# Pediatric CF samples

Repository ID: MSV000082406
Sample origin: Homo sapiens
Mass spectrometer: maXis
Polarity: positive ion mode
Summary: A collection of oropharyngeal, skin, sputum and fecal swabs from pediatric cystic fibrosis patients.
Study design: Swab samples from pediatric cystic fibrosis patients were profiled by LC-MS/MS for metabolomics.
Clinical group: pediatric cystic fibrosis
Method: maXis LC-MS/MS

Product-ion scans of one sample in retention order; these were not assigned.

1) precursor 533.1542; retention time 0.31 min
- > 70 %: 362.094
- 30–70 %: 354.104
- 10–30 %: 272.065	281.070	345.105	353.087	355.108	363.100	365.105
- ≤ 10 %: 183.048	191.037	254.051	263.062	265.082	273.082	287.055	305.069	313.062	321.056	324.094	325.197	332.086	337.101	344.083	353.047	383.099	401.070	443.119

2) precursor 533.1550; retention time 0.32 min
- > 70 %: 362.099
- 10–30 %: 264.069	272.064	281.067	353.092	354.105
- ≤ 10 %: 145.050	200.044	249.026	255.072	263.004	263.058	273.078	321.050	325.199	337.105	344.075	345.101	346.106	355.108	363.098	364.100	364.137	365.107	367.102	381.081

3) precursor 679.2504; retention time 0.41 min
- > 70 %: 365.134
- 30–70 %: 337.103
- 10–30 %: 366.138
- ≤ 10 %: 149.058	163.073	338.109	367.143

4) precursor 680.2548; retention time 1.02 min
- > 70 %: 365.135
- 30–70 %: 337.103
- 10–30 %: 338.108	366.137
- ≤ 10 %: 156.991	197.012	237.064	261.020	314.851	365.058	365.214	367.137	368.142	400.475	406.800	414.792	454.756	495.994	509.327	520.420	564.764	566.352	596.070	633.112

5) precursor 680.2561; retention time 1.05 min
- > 70 %: 365.135
- 30–70 %: 337.104
- 10–30 %: 366.139
- ≤ 10 %: 105.035	242.100	243.101	292.910	338.103	355.115	362.926	365.081	365.195	366.234	366.269	367.134	395.899	436.852	460.515	523.281	594.920	597.211	608.890	615.990	616.808	645.119	677.255

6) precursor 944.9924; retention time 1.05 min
- > 70 %: 944.994
- 30–70 %: 226.108	233.077
- 10–30 %: 198.989	261.110	338.112	365.136	425.009	510.120	546.737	633.124	703.733

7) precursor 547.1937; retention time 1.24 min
- > 70 %: 337.103
- 10–30 %: 233.078	338.106
- ≤ 10 %: 201.041	236.091	261.107	262.965	279.119	337.035	339.116	352.015	368.957	395.056	410.815	413.029	423.342	433.025

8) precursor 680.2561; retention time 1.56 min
- > 70 %: 365.133
- 30–70 %: 337.105
- 10–30 %: 338.108	366.138
- ≤ 10 %: 233.077	243.103	337.045	339.113	367.092	367.139	368.834	462.829	495.772	564.707	582.738	589.854	593.375	621.285	622.655	678.686

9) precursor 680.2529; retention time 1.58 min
- > 70 %: 365.135
- 30–70 %: 337.105
- 10–30 %: 338.104	366.138
- ≤ 10 %: 149.059	243.096	244.102	336.914	365.310	366.080	367.143	368.068	416.865	471.052	529.086	531.079	541.083	546.720	571.586	614.863

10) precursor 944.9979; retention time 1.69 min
- > 70 %: 337.111	944.995
- 30–70 %: 262.116	338.118	363.168	601.039	775.896	869.157
- 10–30 %: 183.093	401.094	698.872	873.170

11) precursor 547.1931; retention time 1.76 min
- > 70 %: 337.104
- 30–70 %: 338.111
- 10–30 %: 233.074
- ≤ 10 %: 95.009	234.073	243.996	268.929	272.968	302.905	324.089	334.980	337.155	375.427	386.071	417.074	426.018	433.907	472.751	475.882

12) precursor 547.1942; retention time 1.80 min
- > 70 %: 337.102
- 10–30 %: 233.079	338.104
- ≤ 10 %: 175.987	261.109	268.949	271.145	296.089	339.112	349.139	355.108	367.087	370.063	389.081	431.011	498.477	510.881
